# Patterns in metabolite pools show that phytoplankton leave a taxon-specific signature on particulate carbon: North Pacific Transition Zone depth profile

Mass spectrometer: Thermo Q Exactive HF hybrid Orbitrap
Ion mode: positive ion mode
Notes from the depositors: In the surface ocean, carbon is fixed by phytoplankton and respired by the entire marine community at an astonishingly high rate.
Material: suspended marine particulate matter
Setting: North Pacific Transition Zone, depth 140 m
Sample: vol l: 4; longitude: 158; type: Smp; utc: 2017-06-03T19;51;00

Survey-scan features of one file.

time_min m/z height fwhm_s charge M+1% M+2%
20.30 236.916 1.0e5 196 - - -
20.30 227.526 5.1e4 25 - - -
20.33 605.892 4.4e4 101 - - -
20.34 139.028 5.4e4 7 - - -
20.34 154.036 3.5e4 32 - - -
20.36 115.060 6.4e4 6 - - -
20.36 141.091 3.4e4 16 - - -
20.37 501.949 3.7e4 68 - - -
20.39 279.159 6.7e4 14 - - -
20.40 394.007 9.6e4 339 - - -
20.40 270.279 3.6e4 23 - - -
20.40 160.097 3.4e4 23 - - -
20.42 142.071 5.4e4 164 - - -
20.45 139.028 4.2e4 5 - - -
20.46 496.917 3.8e4 104 - - -
20.48 115.059 1.1e5 4 - - -
20.49 123.112 4.0e4 24 - - -
20.51 119.069 3.3e4 37 - - -
20.52 115.059 1.0e5 18 - - -
20.52 173.992 6.0e4 6 - - -
20.52 227.526 4.3e4 12 - - -
20.52 710.879 4.0e4 18 - - -
20.52 130.097 3.7e4 23 - - -
20.52 326.844 3.5e4 7 - - -
20.54 282.973 4.9e4 11 - - -
20.55 331.962 3.5e4 23 - - -
20.57 502.915 6.6e4 31 - - -
20.57 60.064 5.4e4 74 - - -
20.57 97.065 3.3e4 21 - - -
20.58 142.048 7.5e4 51 - - -
20.61 103.956 1.9e5 5 - - -
20.63 160.097 4.0e4 83 - - -
20.64 115.060 6.2e4 6 - - -
20.64 227.529 4.0e4 6 - - -
20.66 95.546 8.9e4 21 - - -
20.66 101.985 4.5e4 29 - - -
20.66 582.919 3.2e4 26 - - -
20.69 296.046 6.5e4 153 - - -
20.69 157.979 3.7e4 51 - - -
20.69 140.997 3.6e4 95 - - -
